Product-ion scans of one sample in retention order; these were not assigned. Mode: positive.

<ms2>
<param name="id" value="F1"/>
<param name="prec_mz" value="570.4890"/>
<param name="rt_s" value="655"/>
<mzs>570.486</mzs>
<intensities>100</intensities>
</ms2>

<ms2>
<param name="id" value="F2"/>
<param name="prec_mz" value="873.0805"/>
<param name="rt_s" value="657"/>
<mzs>87.045 157.122 184.075 417.249 475.280 533.330 591.374 649.414 707.460 765.502 824.546 850.068 870.090 873.079</mzs>
<intensities>1 1 1 2 2 2 2 2 2 2 1 1 1 100</intensities>
</ms2>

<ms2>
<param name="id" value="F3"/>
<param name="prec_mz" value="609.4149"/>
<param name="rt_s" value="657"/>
<mzs>244.167 389.251 438.789 447.284 568.475 569.480 570.481 606.442 607.409 607.532 609.414</mzs>
<intensities>2 2 2 2 8 5 4 2 2 2 100</intensities>
</ms2>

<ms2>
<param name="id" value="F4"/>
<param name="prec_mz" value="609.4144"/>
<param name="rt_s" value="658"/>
<mzs>87.044 389.252 409.264 447.296 606.446 609.413</mzs>
<intensities>2 3 2 2 2 100</intensities>
</ms2>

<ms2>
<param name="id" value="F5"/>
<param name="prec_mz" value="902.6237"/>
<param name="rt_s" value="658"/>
<mzs>117.091 184.076 233.177 244.170 273.185 305.979 447.297 505.332 563.382 621.421 626.530 679.462 737.506 902.624</mzs>
<intensities>2 1 1 1 2 2 2 1 2 2 2 1 1 100</intensities>
</ms2>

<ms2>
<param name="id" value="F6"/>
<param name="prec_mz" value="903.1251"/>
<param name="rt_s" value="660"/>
<mzs>184.075 233.174 447.301 505.332 563.384 626.518 679.457 737.509 795.558 796.540 900.631 901.524 901.606 903.125</mzs>
<intensities>1 1 1 2 1 1 2 2 1 1 1 1 4 100</intensities>
</ms2>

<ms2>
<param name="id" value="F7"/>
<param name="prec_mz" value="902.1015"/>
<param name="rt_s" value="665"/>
<mzs>417.244 475.280 533.331 549.492 591.371 626.526 649.410 650.424 707.455 765.500 823.555 899.616 900.131 902.101</mzs>
<intensities>1 1 2 1 2 1 3 1 2 2 2 2 2 100</intensities>
</ms2>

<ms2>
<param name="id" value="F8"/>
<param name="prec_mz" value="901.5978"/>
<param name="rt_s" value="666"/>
<mzs>87.041 359.202 417.241 475.289 533.329 534.328 591.375 649.413 707.446 765.500 878.608 899.125 899.622 901.598</mzs>
<intensities>1 1 1 2 2 1 2 2 1 2 1 2 1 100</intensities>
</ms2>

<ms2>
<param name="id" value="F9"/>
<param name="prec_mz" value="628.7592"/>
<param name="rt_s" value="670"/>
<mzs>117.091 313.209 351.223 409.266 409.770 447.284 505.346 563.373 585.532 621.426 625.305 625.401 628.760</mzs>
<intensities>1 2 2 2 2 2 2 1 2 3 2 3 100</intensities>
</ms2>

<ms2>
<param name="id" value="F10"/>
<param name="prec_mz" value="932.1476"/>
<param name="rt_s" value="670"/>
<mzs>99.081 117.093 157.120 175.131 563.372 621.425 737.495 795.549 796.531 929.680 930.627 932.146</mzs>
<intensities>1 2 1 1 1 2 2 2 2 1 10 100</intensities>
</ms2>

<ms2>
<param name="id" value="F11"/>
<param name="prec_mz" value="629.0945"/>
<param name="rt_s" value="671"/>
<mzs>117.091 351.233 389.255 409.270 447.291 505.328 525.352 621.406 627.298 629.095</mzs>
<intensities>1 1 1 2 1 1 1 2 1 100</intensities>
</ms2>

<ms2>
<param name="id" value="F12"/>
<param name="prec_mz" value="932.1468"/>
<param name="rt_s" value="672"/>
<mzs>117.092 447.294 563.374 621.421 679.461 737.507 929.876 930.619 932.145</mzs>
<intensities>2 2 1 2 2 1 1 16 100</intensities>
</ms2>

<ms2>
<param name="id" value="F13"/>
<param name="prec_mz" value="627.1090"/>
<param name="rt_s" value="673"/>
<mzs>175.134 313.198 331.206 371.241 389.253 409.270 505.345 621.420 623.376 624.035 624.380 625.032 625.295 625.400</mzs>
<intensities>18 16 16 15 18 16 15 17 22 100 75 22 22 33</intensities>
</ms2>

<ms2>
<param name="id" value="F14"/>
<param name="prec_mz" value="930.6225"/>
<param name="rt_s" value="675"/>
<mzs>87.045 117.091 200.125 417.254 475.277 533.330 591.374 592.378 649.421 765.485 823.534 881.586 928.157 930.621</mzs>
<intensities>2 1 1 2 2 1 2 1 1 2 2 2 2 100</intensities>
</ms2>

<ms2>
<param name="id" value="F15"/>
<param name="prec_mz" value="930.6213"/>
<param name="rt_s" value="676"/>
<mzs>117.092 157.126 417.249 475.293 533.334 575.516 591.372 649.408 707.455 765.494 881.593 928.138 928.667 930.620</mzs>
<intensities>1 1 2 2 2 1 1 2 2 2 2 2 1 100</intensities>
</ms2>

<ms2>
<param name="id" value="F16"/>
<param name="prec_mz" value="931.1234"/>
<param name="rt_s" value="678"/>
<mzs>87.047 115.073 200.122 475.296 533.333 591.372 649.418 707.458 765.498 766.488 823.545 928.144 928.640 931.121</mzs>
<intensities>1 1 1 2 2 1 1 1 2 1 2 1 1 100</intensities>
</ms2>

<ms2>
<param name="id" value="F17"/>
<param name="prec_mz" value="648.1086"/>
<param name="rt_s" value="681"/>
<mzs>647.434 647.766 648.106 648.443</mzs>
<intensities>17 12 99 100</intensities>
</ms2>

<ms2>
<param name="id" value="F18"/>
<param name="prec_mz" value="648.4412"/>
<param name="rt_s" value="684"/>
<mzs>264.269 351.220 389.255 409.771 438.289 496.337 505.332 587.521 621.421 648.442</mzs>
<intensities>1 1 3 1 1 1 1 1 1 100</intensities>
</ms2>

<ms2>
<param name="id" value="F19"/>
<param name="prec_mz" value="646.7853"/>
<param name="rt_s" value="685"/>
<mzs>331.204 409.774 417.246 438.284 467.819 563.376 621.416 632.421</mzs>
<intensities>55 49 54 100 49 76 61 67</intensities>
</ms2>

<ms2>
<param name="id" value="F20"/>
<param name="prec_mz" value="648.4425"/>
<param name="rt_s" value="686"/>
<mzs>264.270 331.215 380.247 389.255 409.266 438.284 439.303 447.296 467.309 467.808 505.338 621.427 632.433 648.443</mzs>
<intensities>2 1 1 1 1 2 1 2 1 1 1 2 1 100</intensities>
</ms2>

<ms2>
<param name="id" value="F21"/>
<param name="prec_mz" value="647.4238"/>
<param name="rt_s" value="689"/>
<mzs>264.264 351.221 380.246 409.266 438.286 438.789 467.809 505.332 563.372 621.416 632.089 632.420 632.755 647.422</mzs>
<intensities>5 4 4 4 6 5 4 4 4 6 5 8 8 100</intensities>
</ms2>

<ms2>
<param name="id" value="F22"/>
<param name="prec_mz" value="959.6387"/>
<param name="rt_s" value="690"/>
<mzs>87.045 99.080 115.078 157.121 389.254 591.383 649.411 707.455 766.502 823.546 824.561 881.582 957.160 959.642</mzs>
<intensities>1 1 1 1 1 1 2 1 1 1 1 1 2 100</intensities>
</ms2>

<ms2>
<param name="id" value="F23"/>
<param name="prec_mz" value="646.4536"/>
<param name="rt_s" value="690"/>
<mzs>117.092 186.123 409.262 447.293 452.290 467.308 496.330 621.410 622.429 632.094 632.415 632.769 643.144</mzs>
<intensities>43 43 54 75 46 51 43 65 48 53 100 60 62</intensities>
</ms2>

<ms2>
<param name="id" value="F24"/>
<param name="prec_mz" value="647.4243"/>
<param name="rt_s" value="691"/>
<mzs>264.267 371.247 380.748 389.254 467.314 496.334 506.339 632.087 647.423</mzs>
<intensities>3 3 4 3 6 4 3 7 100</intensities>
</ms2>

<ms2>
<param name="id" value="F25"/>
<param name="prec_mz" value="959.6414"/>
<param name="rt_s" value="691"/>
<mzs>87.044 475.282 591.372 765.490 823.545 957.171 957.674 959.641</mzs>
<intensities>2 2 2 2 2 1 2 100</intensities>
</ms2>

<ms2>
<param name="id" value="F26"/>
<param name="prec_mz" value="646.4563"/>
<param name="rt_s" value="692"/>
<mzs>380.257 380.746 409.270 423.265 438.290 563.368 632.756</mzs>
<intensities>84 72 100 69 72 69 74</intensities>
</ms2>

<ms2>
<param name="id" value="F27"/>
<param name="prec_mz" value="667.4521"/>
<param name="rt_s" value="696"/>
<mzs>666.780 667.108 667.448 667.788 667.899</mzs>
<intensities>37 36 93 100 4</intensities>
</ms2>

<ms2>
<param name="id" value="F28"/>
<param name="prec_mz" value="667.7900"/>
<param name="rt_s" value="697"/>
<mzs>394.245 409.253 438.288 506.348 622.034 651.437 651.767 667.790</mzs>
<intensities>2 2 2 2 2 2 3 100</intensities>
</ms2>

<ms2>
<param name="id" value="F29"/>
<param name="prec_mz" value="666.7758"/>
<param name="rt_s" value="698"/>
<mzs>380.248 409.264 423.264 621.418 651.449 651.768 666.771</mzs>
<intensities>6 5 4 5 7 9 100</intensities>
</ms2>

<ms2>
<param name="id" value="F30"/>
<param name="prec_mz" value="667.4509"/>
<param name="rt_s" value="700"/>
<mzs>380.243 409.266 438.294 447.286 496.334 505.339 533.333 621.423 651.425 651.758 652.109 664.555 665.805 667.452</mzs>
<intensities>2 1 1 1 1 1 1 1 2 1 2 1 1 100</intensities>
</ms2>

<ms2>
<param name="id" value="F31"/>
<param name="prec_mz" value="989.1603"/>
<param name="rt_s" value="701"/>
<mzs>475.286 989.162</mzs>
<intensities>4 100</intensities>
</ms2>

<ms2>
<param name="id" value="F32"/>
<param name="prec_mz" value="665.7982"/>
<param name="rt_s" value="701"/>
<mzs>409.268 438.291 467.312 487.322 539.352 621.430 651.443 651.769 652.105</mzs>
<intensities>23 42 25 29 23 44 100 89 56</intensities>
</ms2>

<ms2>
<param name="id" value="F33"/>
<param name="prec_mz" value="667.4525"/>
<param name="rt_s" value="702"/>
<mzs>157.125 380.240 438.292 447.296 505.333 510.325 539.344 621.421 649.420 651.434 651.774 652.104 665.402 667.452</mzs>
<intensities>1 1 1 2 1 1 1 2 1 3 2 2 1 100</intensities>
</ms2>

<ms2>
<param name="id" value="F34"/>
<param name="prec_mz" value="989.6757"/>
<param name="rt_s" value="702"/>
<mzs>99.083 649.411 708.457 986.181 989.676</mzs>
<intensities>2 3 3 3 100</intensities>
</ms2>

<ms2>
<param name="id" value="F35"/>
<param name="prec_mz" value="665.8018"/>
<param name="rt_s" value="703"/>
<mzs>351.224 380.253 389.248 409.258 438.286 438.783 467.302 496.336 496.836 525.348 621.416 651.439 651.772 652.448</mzs>
<intensities>61 53 58 87 81 58 62 63 67 51 72 99 100 64</intensities>
</ms2>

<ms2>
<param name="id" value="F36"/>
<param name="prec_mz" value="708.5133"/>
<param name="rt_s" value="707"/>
<mzs>439.204 495.269 496.271 551.330 552.333 607.305 607.392 608.397 609.400 663.454 664.459 665.459 705.459 708.514</mzs>
<intensities>8 59 15 84 29 4 100 40 7 95 46 7 3 31</intensities>
</ms2>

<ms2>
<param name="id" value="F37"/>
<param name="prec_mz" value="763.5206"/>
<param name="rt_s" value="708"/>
<mzs>98.072 101.071 102.074 184.074 607.387 619.474 623.504 624.508 625.518 663.455 760.497 760.585 761.594</mzs>
<intensities>2 100 5 42 2 3 15 10 2 3 2 4 3</intensities>
</ms2>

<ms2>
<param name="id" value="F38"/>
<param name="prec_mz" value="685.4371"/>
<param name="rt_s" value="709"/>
<mzs>685.437</mzs>
<intensities>100</intensities>
</ms2>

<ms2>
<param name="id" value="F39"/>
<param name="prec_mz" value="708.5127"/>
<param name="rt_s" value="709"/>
<mzs>439.205 495.267 496.271 497.270 551.328 552.332 553.336 607.393 608.395 609.397 663.456 664.459 665.464 708.512</mzs>
<intensities>8 60 19 3 81 33 8 100 44 7 92 40 11 33</intensities>
</ms2>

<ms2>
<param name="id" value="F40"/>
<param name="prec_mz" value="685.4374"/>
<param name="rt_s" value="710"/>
<mzs>683.444 685.437</mzs>
<intensities>1 100</intensities>
</ms2>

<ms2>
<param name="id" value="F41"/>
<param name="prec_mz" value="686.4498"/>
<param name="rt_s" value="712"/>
<mzs>87.045 481.313 649.415 670.788 671.125 671.455 683.446 684.441 686.449</mzs>
<intensities>2 2 2 5 3 3 3 2 100</intensities>
</ms2>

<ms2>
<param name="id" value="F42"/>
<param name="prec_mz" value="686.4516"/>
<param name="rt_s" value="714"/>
<mzs>175.851 423.268 438.289 452.287 475.291 481.308 670.783 671.125 671.460 683.434 684.388 684.433 686.454</mzs>
<intensities>2 2 2 2 2 2 6 4 2 4 2 2 100</intensities>
</ms2>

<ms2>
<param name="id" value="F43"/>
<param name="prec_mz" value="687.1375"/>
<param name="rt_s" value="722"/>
<mzs>117.092 186.121 409.262 447.283 467.311 505.340 563.378 671.110 679.463 683.433 685.318 685.432 687.137</mzs>
<intensities>1 1 1 1 2 1 1 1 1 2 1 9 100</intensities>
</ms2>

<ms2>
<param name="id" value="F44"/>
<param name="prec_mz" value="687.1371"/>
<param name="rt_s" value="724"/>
<mzs>117.092 322.200 438.289 438.791 467.305 496.318 621.416 679.468 685.440 687.135</mzs>
<intensities>1 1 1 1 1 1 1 1 7 100</intensities>
</ms2>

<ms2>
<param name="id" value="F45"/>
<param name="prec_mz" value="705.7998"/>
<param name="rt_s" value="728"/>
<mzs>452.288 481.310 687.142 687.476 690.128 690.465 690.788 691.132 705.800</mzs>
<intensities>3 4 5 6 4 7 3 3 100</intensities>
</ms2>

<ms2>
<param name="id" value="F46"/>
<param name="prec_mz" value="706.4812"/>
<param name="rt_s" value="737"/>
<mzs>233.170 525.846 640.572 690.129 706.484</mzs>
<intensities>2 2 3 2 100</intensities>
</ms2>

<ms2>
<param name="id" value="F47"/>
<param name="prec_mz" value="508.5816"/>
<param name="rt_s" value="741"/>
<mzs>506.571 508.583</mzs>
<intensities>13 100</intensities>
</ms2>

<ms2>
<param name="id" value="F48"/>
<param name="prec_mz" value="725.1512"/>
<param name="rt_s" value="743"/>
<mzs>685.439 686.434 706.144 706.486 706.815 707.152 725.146</mzs>
<intensities>16 5 15 10 11 5 100</intensities>
</ms2>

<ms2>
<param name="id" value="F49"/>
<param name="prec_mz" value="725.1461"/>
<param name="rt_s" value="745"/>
<mzs>685.446 686.435 706.151 706.479 706.811 709.815 721.480 725.146</mzs>
<intensities>6 5 4 8 5 4 3 100</intensities>
</ms2>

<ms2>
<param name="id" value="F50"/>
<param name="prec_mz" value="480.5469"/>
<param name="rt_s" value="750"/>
<mzs>176.066 480.552</mzs>
<intensities>4 100</intensities>
</ms2>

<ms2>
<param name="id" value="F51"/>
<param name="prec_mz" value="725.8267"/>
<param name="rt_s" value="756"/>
<mzs>685.438 719.799 725.826</mzs>
<intensities>7 5 100</intensities>
</ms2>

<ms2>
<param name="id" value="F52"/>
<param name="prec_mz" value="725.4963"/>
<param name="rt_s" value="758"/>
<mzs>409.265 685.435 686.445 722.467 725.495</mzs>
<intensities>4 7 4 4 100</intensities>
</ms2>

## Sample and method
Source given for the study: food metagenome
Instrument: maXis
Setting: solid material, frozen
Material: Squid_raw
Method: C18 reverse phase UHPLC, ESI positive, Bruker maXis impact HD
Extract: ethanol-water (19:1)
Title: GFOP - Food - Beverage - Data set 1
Keywords: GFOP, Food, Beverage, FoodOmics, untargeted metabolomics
